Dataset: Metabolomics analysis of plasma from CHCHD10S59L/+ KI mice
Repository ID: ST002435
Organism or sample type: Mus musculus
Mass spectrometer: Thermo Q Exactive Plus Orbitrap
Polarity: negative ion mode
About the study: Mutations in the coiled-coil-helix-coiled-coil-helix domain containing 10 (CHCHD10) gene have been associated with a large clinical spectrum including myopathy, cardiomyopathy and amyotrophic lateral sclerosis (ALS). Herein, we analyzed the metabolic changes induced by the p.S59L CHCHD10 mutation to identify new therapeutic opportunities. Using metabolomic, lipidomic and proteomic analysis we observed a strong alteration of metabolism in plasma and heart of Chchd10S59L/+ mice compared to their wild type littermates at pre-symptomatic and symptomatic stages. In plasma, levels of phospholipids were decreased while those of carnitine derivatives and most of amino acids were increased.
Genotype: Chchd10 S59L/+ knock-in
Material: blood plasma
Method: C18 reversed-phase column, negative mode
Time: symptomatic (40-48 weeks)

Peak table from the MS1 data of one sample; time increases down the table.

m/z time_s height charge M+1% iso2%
280.117 598 3.4e5 - - -
155.071 598 2.4e5 - - -
215.092 598 2.0e5 - - -
245.140 598 1.7e5 - - -
341.209 598 7.2e5 1 17 -
153.055 598 2.6e5 - - -
375.206 598 2.0e5 - - -
168.139 598 1.8e5 - - -
357.240 598 6.2e5 1 19 -
132.922 598 5.9e5 - - -
340.138 598 2.7e5 1 19 -
167.107 599 2.0e5 - - -
375.167 599 7.2e5 1 19 -
471.181 599 2.7e5 1 33 -
237.080 599 2.1e5 - - -
343.224 599 2.2e5 - - -
271.119 599 1.9e5 - - -
258.171 600 1.6e5 - - -
273.171 600 1.8e5 1 24 -
118.926 601 3.4e5 - - -
333.183 601 5.4e5 1 22 -
225.113 602 8.3e5 - - -
360.240 602 3.7e5 1 18 -
231.124 602 3.9e5 - - -
350.120 603 6.5e5 1 19 -
344.103 603 2.6e5 - - -
314.071 603 2.2e5 - - -
84.989 604 3.5e5 - - -
236.127 604 3.5e5 1 13 -
418.108 604 2.2e5 - - -
412.091 604 2.0e5 - - -
197.118 604 1.8e5 - - -
298.098 604 1.6e5 - - -
193.035 604 8.4e5 1 9 -
272.104 604 2.4e5 - - -
475.183 604 2.4e5 1 24 -
134.060 604 5.6e5 1 10 -
178.050 604 5.4e5 - - -
417.261 604 4.6e5 1 28 -
199.097 604 3.3e5 - - -
